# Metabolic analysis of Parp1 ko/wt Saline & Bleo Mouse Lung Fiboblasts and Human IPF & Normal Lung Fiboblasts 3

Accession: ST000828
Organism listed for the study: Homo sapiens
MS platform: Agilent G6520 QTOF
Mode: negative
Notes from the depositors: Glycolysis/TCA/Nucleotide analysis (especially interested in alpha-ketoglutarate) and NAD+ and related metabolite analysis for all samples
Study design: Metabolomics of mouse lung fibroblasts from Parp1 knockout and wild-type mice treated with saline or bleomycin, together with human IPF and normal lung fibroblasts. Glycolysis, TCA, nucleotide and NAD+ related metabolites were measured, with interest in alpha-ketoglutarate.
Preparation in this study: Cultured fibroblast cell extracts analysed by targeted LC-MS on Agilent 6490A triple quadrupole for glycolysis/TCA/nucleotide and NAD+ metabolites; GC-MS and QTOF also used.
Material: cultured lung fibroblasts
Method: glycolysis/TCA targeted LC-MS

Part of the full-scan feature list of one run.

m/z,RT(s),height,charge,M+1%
78.959,901,2.3e3,-,-
244.058,901,2.0e3,-,-
94.924,902,1.1e3,-,-
167.030,902,1.0e3,-,-
96.969,903,3.0e3,-,-
278.045,903,1.6e3,-,-
243.082,904,1.6e3,-,-
911.457,904,1.6e3,-,-
176.044,905,9.0e2,-,-
118.967,905,8.0e2,-,-
124.004,906,9.9e2,-,-
470.256,907,8.3e2,-,-
95.962,907,7.9e2,-,-
122.983,908,2.2e3,-,-
911.958,909,1.3e3,2,84
154.944,912,2.5e3,-,-
984.004,912,1.2e3,-,-
261.057,912,1.2e3,-,-
968.002,913,1.4e3,-,-
1042.039,913,1.2e3,-,-
1005.969,914,1.1e3,-,-
171.103,914,9.2e2,-,-
152.938,915,1.4e3,-,-
919.458,915,9.1e2,-,-
227.199,916,1.4e3,-,-
92.927,917,1.6e3,-,-
227.202,917,1.2e3,-,-
210.928,917,1.0e3,-,-
605.996,919,1.8e3,-,-
124.008,919,9.2e2,-,-
919.957,919,8.2e2,2,70
193.053,920,9.8e2,-,-
982.393,921,8.7e2,-,-
208.933,922,2.2e3,-,-
204.003,924,8.1e2,-,-
218.031,925,1.6e3,-,-
208.069,925,8.4e2,-,-
438.073,926,9.7e2,-,-
983.996,928,1.3e3,-,-
982.295,931,9.6e2,-,-
470.251,931,8.1e2,-,-
135.031,931,1.1e3,-,-
310.098,931,7.9e2,-,-
219.981,932,1.0e3,-,-
467.039,932,1.0e3,-,-
203.066,933,2.8e3,-,-
446.052,933,2.1e3,-,-
281.247,933,1.4e3,-,-
185.057,933,1.3e3,-,-
253.048,933,1.2e3,-,-
171.100,933,8.3e2,-,-
199.967,934,2.8e3,-,-
360.969,934,1.4e3,-,-
255.075,934,1.2e3,-,-
608.051,934,1.1e3,-,-
129.020,934,8.6e2,-,-
304.017,934,8.2e2,-,-
235.924,934,7.6e2,-,-
323.078,935,1.5e3,-,-
237.988,935,1.1e3,-,-
624.022,935,1.0e3,-,-
334.073,935,9.1e2,-,-
387.116,936,2.8e3,1,29
481.985,936,2.4e3,-,-
222.014,936,2.3e3,-,-
215.941,936,1.8e3,-,-
161.993,936,1.8e3,-,-
497.962,936,1.3e3,-,-
257.979,936,1.1e3,-,-
555.916,936,7.8e2,-,-
436.076,937,2.2e3,-,-
466.013,937,1.3e3,-,-
219.979,937,1.3e3,-,-
392.917,937,1.2e3,-,-
497.956,937,1.2e3,-,-
623.005,937,8.2e2,-,-
1176.228,937,8.1e2,-,-
660.963,937,7.7e2,-,-
444.031,938,2.9e3,-,-
460.004,938,2.8e3,-,-
376.944,938,1.7e3,-,-
253.218,938,8.4e2,-,-
156.990,939,1.6e3,-,-
177.968,940,1.3e3,-,-
334.070,940,8.6e2,-,-
394.914,940,7.8e2,-,-
223.020,940,7.7e2,-,-
241.058,941,2.2e3,-,-
304.114,941,1.9e3,1,23
142.018,941,1.5e3,-,-
263.046,941,7.5e2,-,-
325.017,944,9.8e2,-,-
861.403,944,7.7e2,3,97
438.076,945,1.6e3,-,-
94.980,945,7.9e2,-,-
260.088,945,7.8e2,-,-
249.039,946,2.3e3,-,-
436.074,948,1.8e3,-,-
162.039,949,7.8e2,-,-
286.910,950,1.3e3,-,-
